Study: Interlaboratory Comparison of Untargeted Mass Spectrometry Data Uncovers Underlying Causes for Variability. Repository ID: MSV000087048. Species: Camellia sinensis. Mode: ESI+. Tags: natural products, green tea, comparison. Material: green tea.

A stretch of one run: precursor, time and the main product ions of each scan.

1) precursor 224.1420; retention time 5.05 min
m/z        height
---------------------
58.0646    3
79.0549    8
91.0548    4
93.0702    37
94.0739    3
97.9677    6
101.9507   17
119.0516   5
121.0655   30
138.9686   5
141.9367   3
165.0553   100
166.0592   8
182.9609   3

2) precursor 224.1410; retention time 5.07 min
m/z        height
---------------------
58.0662    4
79.0546    10
93.0707    31
94.0749    4
97.9702    6
101.9500   20
119.0521   4
121.0653   24
141.9605   3
142.9786   4
165.0556   100
166.0600   9

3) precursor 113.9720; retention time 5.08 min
m/z        height
---------------------
58.0630    100
72.9427    26
75.0134    41
77.0379    78
85.9484    42
86.0578    45
89.0352    60
89.9954    78
91.0535    75
98.9805    76

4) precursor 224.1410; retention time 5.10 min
m/z        height
---------------------
58.0650    4
79.0542    11
93.0707    26
94.0746    3
97.9692    4
101.9508   11
119.0505   4
121.0651   26
122.0697   4
137.9652   3
141.9607   3
165.0552   100
166.0607   9

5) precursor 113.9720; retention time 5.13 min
m/z        height
---------------------
58.0609    17
58.0679    8
59.0728    45
72.0811    13
75.0108    7
75.0915    14
77.0337    19
77.0415    100
90.0459    14
91.0033    33
98.9852    11
103.0522   7

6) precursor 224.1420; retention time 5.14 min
m/z        height
---------------------
79.0544    10
93.0701    44
94.0750    4
97.9690    5
99.9709    3
101.9494   22
121.0658   37
122.0709   3
141.9372   6
165.0558   100
166.0588   12

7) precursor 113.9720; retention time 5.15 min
m/z        height
---------------------
51.8942    33
58.0617    13
58.0665    54
59.0726    63
71.0473    27
77.0421    100
89.0403    24
91.0572    34

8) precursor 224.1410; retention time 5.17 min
m/z        height
---------------------
58.0647    5
79.0552    10
93.0704    37
94.0743    3
95.0846    3
101.9504   20
119.0476   7
121.0652   32
122.0699   4
142.9764   5
165.0553   100
166.0585   11

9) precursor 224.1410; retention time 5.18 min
m/z        height
---------------------
58.0644    3
79.0543    10
93.0702    34
94.0718    4
97.9696    3
101.9507   19
119.0493   8
121.0651   32
122.0687   3
138.9688   3
141.9595   4
165.0552   100
166.0602   12
187.1316   14

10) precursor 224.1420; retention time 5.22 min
m/z        height
---------------------
79.0541    8
93.0707    34
97.9707    5
101.9498   24
119.0496   4
121.0651   27
165.0555   100
166.0587   17
182.1254   3
187.1308   31

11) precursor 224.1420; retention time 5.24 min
m/z        height
---------------------
58.0654    3
79.0546    12
93.0705    35
94.0725    3
95.0857    3
97.9689    7
99.9704    5
101.9499   19
119.0476   6
121.0653   33
122.0669   5
165.0556   100
166.0595   13
182.9608   4

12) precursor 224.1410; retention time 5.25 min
m/z        height
---------------------
58.0668    4
60.0808    3
79.0545    8
93.0710    29
97.9691    3
101.9508   12
109.1033   3
119.0483   5
121.0650   27
122.0669   3
137.9640   3
165.0551   100
166.0582   9
186.0555   6
186.0946   3

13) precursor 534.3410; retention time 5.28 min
m/z        height
---------------------
104.1051   19
142.9361   9
145.0443   9
169.1188   9
184.0737   72
191.1482   8
213.1214   11
227.1281   8
245.1361   22
257.0767   9
273.1861   10
365.2315   12
380.7649   11
390.7688   20
453.0094   10
453.2010   15
473.6535   9
498.2926   9
516.3021   100
517.2755   10
517.3156   33
519.3340   13

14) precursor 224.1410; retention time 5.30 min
m/z        height
---------------------
60.0800    3
79.0556    4
93.0701    35
97.9692    3
99.9696    3
101.9502   14
109.1014   3
119.0505   6
121.0644   27
122.0692   5
165.0549   100
166.0588   8
175.1510   6
182.9623   4

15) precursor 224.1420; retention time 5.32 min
m/z        height
---------------------
79.0549    8
83.0868    3
93.0712    29
95.0861    3
97.9687    5
101.9500   14
109.1021   4
119.0455   3
121.0650   33
165.0552   100
166.0589   11
182.9630   5

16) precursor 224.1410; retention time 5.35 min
m/z        height
---------------------
79.0549    9
91.0538    4
93.0701    29
101.9509   16
109.1025   7
119.0489   5
121.0662   33
122.0695   3
165.0555   100
166.0591   11
175.1480   4
182.9620   4

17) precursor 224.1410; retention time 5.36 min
m/z        height
---------------------
58.0639    3
79.0553    8
93.0709    31
95.0852    4
101.9498   17
119.0509   4
121.0653   29
141.9353   5
165.0552   100
166.0573   9
175.1498   4

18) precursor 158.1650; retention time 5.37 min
m/z        height
---------------------
102.0930   100
103.0936   7
116.1104   3
117.9612   9
143.0696   4

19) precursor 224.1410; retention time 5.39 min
m/z        height
---------------------
58.0651    3
79.0549    6
93.0701    26
95.0850    6
101.9513   18
109.1014   5
119.0512   4
121.0651   36
165.0557   100
166.0592   9
207.0327   11
208.0346   6

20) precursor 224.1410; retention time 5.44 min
m/z        height
---------------------
58.0646    5
79.0555    6
93.0702    31
101.9507   13
119.0496   4
121.0652   32
122.0692   3
165.0558   100
166.0580   12

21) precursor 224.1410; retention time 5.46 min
m/z        height
---------------------
79.0546    7
93.0696    32
101.9502   20
119.0501   4
121.0648   34
165.0554   100
166.0573   10

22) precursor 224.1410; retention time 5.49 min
m/z        height
---------------------
60.0803    4
79.0551    8
91.0540    4
93.0705    37
101.9509   15
119.0498   5
121.0658   32
142.9754   3
165.0549   100
166.0578   12

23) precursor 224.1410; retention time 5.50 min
m/z        height
---------------------
60.0797    4
79.0552    9
93.0700    31
97.9689    3
100.1126   5
101.9503   12
119.0495   6
121.0651   23
142.9772   3
165.0550   100
166.0572   9

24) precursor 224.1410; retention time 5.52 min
m/z        height
---------------------
79.0547    6
83.0860    11
93.0701    26
100.1127   100
101.1167   7
101.9506   18
119.0504   3
121.0655   25
143.1192   36
165.0551   90
166.0577   11

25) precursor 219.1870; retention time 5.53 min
m/z        height
---------------------
58.0671    3
91.0538    5
118.9207   23
119.0501   26
119.0858   5
121.1044   5
135.0443   6
136.9324   100
142.0681   5
143.0787   3
154.9473   5
161.1288   4
163.0401   21
175.1422   3
178.1212   33
179.1251   6
201.0437   4
203.1423   69
204.1438   7
204.1589   4

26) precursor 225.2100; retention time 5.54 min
m/z        height
---------------------
61.0403    3
83.0856    11
93.0715    4
100.1127   100
101.1158   8
121.0655   4
143.1185   32
144.1217   3
165.0551   12

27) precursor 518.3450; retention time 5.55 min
m/z        height
---------------------
104.1078   54
105.1116   11
147.1136   4
177.0576   4
184.0746   100
185.0728   10
205.1054   4
219.0871   3
224.1392   3
258.1127   4
261.2278   4
283.0384   3
325.8621   3
343.1636   4
374.1596   3
384.0665   4
410.1915   4
438.1844   5
447.2724   3
500.2732   3
500.3167   13
501.3197   7

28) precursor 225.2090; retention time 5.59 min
m/z        height
---------------------
58.0673    4
60.0820    5
79.0544    9
83.0844    11
91.0525    5
93.0693    25
100.1133   77
101.1153   5
101.9498   25
119.0480   13
121.0660   32
142.9762   9
143.1174   27
165.0551   100
166.0583   19

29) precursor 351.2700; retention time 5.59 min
m/z        height
---------------------
95.0827    5
107.0860   11
119.0856   8
121.1029   19
133.1025   11
135.1173   15
145.1015   10
147.1177   25
149.1335   19
159.1165   11
161.1337   21
175.1456   11
185.1315   13
187.1440   6
199.1514   8
213.1630   6
231.2083   9
241.1956   24
242.2020   9
259.2063   100
260.2111   15
277.2178   9

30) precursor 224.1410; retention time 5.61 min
m/z        height
---------------------
58.0639    3
79.0550    11
83.0856    5
93.0702    34
100.1122   29
101.9504   15
119.0477   3
121.0647   29
138.9696   3
143.1189   8
165.0556   100
166.0571   8

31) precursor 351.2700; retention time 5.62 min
m/z        height
---------------------
93.0694    5
107.0857   6
119.0882   10
121.1022   8
133.1014   12
135.1185   12
145.1028   10
147.1170   20
149.1306   10
159.1171   10
161.1322   19
163.1490   6
173.1328   6
175.1483   15
185.1344   5
199.1481   6
213.1642   5
231.2104   9
241.1961   29
242.2002   7
259.2055   100
260.2096   19

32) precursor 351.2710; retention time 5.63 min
m/z        height
---------------------
81.0707    4
93.0710    5
107.0873   4
119.0855   8
121.1024   9
133.1024   12
135.1166   17
145.1010   5
147.1171   21
149.1331   13
159.1161   8
161.1328   22
171.1164   8
173.1300   7
175.1482   13
185.1326   6
199.1490   5
231.2101   7
241.1957   27
242.1991   7
259.2055   100
260.2084   16

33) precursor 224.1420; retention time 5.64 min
m/z        height
---------------------
58.0652    4
79.0548    6
93.0703    30
100.1122   16
101.9496   13
119.0504   5
121.0657   33
122.0702   3
141.9369   3
142.9776   3
143.1182   5
165.0555   100
166.0590   11

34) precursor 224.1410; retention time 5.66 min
m/z        height
---------------------
58.0648    4
79.0542    3
91.0536    3
93.0699    33
97.9691    3
100.1128   23
101.9518   13
121.0655   30
137.9632   3
143.1179   6
165.0551   100
166.0567   10

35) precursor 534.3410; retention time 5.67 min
m/z        height
---------------------
104.1073   88
105.1128   4
131.0493   3
184.0733   100
185.0789   4
251.1700   4
289.1815   7
351.2542   4
352.2562   3
437.3305   3
495.1194   9
495.1459   4
516.3020   19
516.3203   9
517.3110   3
518.3248   28
519.3250   10

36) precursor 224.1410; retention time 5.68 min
m/z        height
---------------------
58.0660    3
60.0811    3
79.0541    10
91.0557    5
93.0703    36
100.1129   13
101.9503   14
119.0492   5
121.0657   30
143.1196   3
165.0556   100
166.0603   10
182.9589   4

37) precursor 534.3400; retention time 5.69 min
m/z        height
---------------------
104.1086   12
110.1092   4
184.0738   100
185.0759   5
230.1030   7
233.1505   11
281.0618   5
283.1461   7
289.1806   6
290.1778   5
350.1710   3
351.2455   5
438.3185   5
490.1535   3
495.1259   9
500.3099   4
518.3250   21
519.3232   3
520.3403   5

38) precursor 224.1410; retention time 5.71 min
m/z        height
---------------------
79.0537    6
91.0539    5
93.0705    32
100.1123   13
101.9506   9
119.0494   4
121.0655   23
165.0555   100
166.0596   7

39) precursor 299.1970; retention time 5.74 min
m/z        height
---------------------
95.0898    29
100.1096   26
107.0879   44
136.9311   57
147.0813   42
153.0278   28
159.0311   34
178.9792   38
180.1398   85
181.1495   27
183.0450   33
189.1271   54
197.0824   28
217.1224   26
228.1128   27
239.0637   62
240.2297   100
240.2445   35
253.1564   24
257.8672   32
280.2307   47
282.9884   38

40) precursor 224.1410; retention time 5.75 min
m/z        height
---------------------
58.0656    5
79.0552    4
93.0708    30
94.0729    3
100.1133   8
101.9503   15
119.0482   3
121.0650   26
142.9777   3
165.0549   100
166.0580   7

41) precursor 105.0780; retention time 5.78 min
m/z        height
---------------------
77.0398    49
79.0549    100
103.0539   45

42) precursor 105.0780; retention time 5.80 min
m/z        height
---------------------
65.0435    7
77.0393    49
79.0551    100
103.0544   97

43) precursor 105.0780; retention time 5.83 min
m/z        height
---------------------
65.0247    77
66.0378    55
67.0409    76
68.0475    28
77.0351    86
79.0605    41
81.0753    40
92.0582    28
103.0547   100

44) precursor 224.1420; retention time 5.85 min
m/z        height
---------------------
58.0643    3
60.0819    3
79.0546    8
91.0534    5
93.0709    39
100.1154   4
101.9505   15
119.0475   5
121.0657   28
122.0700   3
142.9782   3
165.0554   100
166.0584   11
182.9644   5

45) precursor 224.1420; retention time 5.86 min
m/z        height
---------------------
58.0647    5
60.0803    4
79.0549    6
91.0546    3
93.0702    29
100.1121   7
101.9512   14
119.0506   4
121.0653   28
165.0554   100
166.0605   8

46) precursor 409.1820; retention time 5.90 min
m/z        height
---------------------
163.0916   74
173.0964   100
184.0729   53
185.1348   45
217.1031   44
218.0529   52
227.0621   46
247.9703   45
253.1552   42
257.0460   58
284.1761   50
335.1133   45
349.3293   36
350.1386   40
377.1729   63
396.9914   35
399.7565   87

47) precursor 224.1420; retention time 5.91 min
m/z        height
---------------------
58.0645    3
79.0545    11
93.0707    34
100.1122   9
101.9506   15
121.0649   31
122.0676   4
165.0556   100
166.0587   11
182.9610   3

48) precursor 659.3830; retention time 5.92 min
m/z        height
---------------------
177.0906   3
207.0994   33
239.1281   9
253.1422   4
263.1609   5
269.1368   14
283.1522   100
284.1521   12
315.1714   4
329.1931   7
345.1870   10
359.2034   25
360.1960   5
453.3446   4
537.1231   5
597.3213   15
620.3923   3

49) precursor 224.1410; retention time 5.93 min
m/z        height
---------------------
58.0655    4
79.0538    9
93.0707    27
100.1119   8
101.9507   11
119.0494   7
121.0654   25
122.0682   4
143.1157   3
165.0550   100
166.0599   10

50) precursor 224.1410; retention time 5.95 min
m/z        height
---------------------
58.0658    4
60.0806    4
79.0553    7
93.0704    33
94.0733    4
100.1129   9
101.9498   13
119.0485   4
121.0650   35
165.0551   100
166.0586   14

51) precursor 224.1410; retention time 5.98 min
m/z        height
---------------------
58.0639    4
77.0386    4
79.0531    6
93.0701    30
94.0745    3
100.1123   6
101.9506   15
121.0652   24
122.0688   4
165.0555   100
166.0602   11

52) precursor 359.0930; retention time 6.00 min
m/z        height
---------------------
236.8581   4
313.0407   5
315.0486   4
328.0584   59
329.0622   12
343.0494   8
344.0547   100
345.0549   20

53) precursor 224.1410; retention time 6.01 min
m/z        height
---------------------
58.0652    5
60.0792    3
79.0542    14
91.0558    5
93.0696    34
100.1118   7
101.9505   15
119.0492   4
121.0650   34
142.9784   3
165.0552   100
166.0573   13

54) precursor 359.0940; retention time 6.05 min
m/z        height
---------------------
83.0487    13
119.0166   20
121.0636   14
135.0809   15
177.1597   15
185.1303   19
204.1418   16
213.0386   18
219.1441   23
223.1466   24
234.9054   21
236.8579   66
254.2478   30
262.0701   21
275.0656   18
283.1174   13
297.2171   16
320.8203   24
328.0530   49
343.2289   13
344.0517   100
345.0484   16

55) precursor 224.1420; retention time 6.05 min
m/z        height
---------------------
60.0802    4
79.0554    9
93.0705    42
100.1106   6
101.9500   18
119.0488   7
121.0649   32
122.0694   4
165.0557   100
166.0598   14

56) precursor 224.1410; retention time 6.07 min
m/z        height
---------------------
79.0538    8
93.0704    25
94.0731    3
100.1121   10
101.9507   13
119.0491   5
121.0653   29
165.0551   100
166.0576   9

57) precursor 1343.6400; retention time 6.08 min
m/z        height
---------------------
163.1105   23
185.0860   23
219.0958   22
249.0762   22
419.3275   27
481.2142   30
579.3668   23
627.2939   33
631.7493   27
639.1779   100
660.9445   22
727.4145   74
729.4048   39
743.4073   25
945.4925   21
946.9224   30
1049.7419  23
1168.5365  37
1184.1608  26
1246.1221  23
1289.2668  33
1341.2080  26

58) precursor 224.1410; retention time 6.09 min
m/z        height
---------------------
60.0813    4
79.0549    6
93.0705    25
100.1133   6
101.9503   13
119.0477   4
121.0656   23
122.0693   3
165.0558   100
166.0577   8

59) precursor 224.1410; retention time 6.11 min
m/z        height
---------------------
79.0554    8
91.0553    3
93.0703    37
100.1112   5
101.9509   15
119.0495   3
121.0668   41
137.9633   3
165.0555   100
166.0603   9

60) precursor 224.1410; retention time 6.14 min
m/z        height
---------------------
79.0535    7
93.0708    23
100.1116   4
101.9512   11
119.0502   5
121.0652   31
137.9638   3
165.0556   100
166.0583   7

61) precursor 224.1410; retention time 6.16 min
m/z        height
---------------------
58.0660    4
79.0542    4
93.0702    26
100.1108   5
101.9504   15
119.0504   4
121.0650   25
165.0550   100
166.0598   11

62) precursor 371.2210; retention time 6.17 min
m/z        height
---------------------
69.0381    5
105.0711   5
109.1045   6
111.0424   8
128.0717   7
129.0588   5
136.9276   9
179.0332   5
209.0530   5
215.1548   9
234.9097   51
249.0746   7
256.2321   4
265.2130   4
268.2646   44
283.2605   15
294.0517   7
318.9907   5
336.2555   5
355.1828   9
357.2020   5
371.2162   100

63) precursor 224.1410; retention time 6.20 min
m/z        height
---------------------
58.0655    3
79.0544    6
93.0699    30
100.1132   4
101.9500   13
119.0510   4
121.0651   26
165.0553   100
166.0578   11
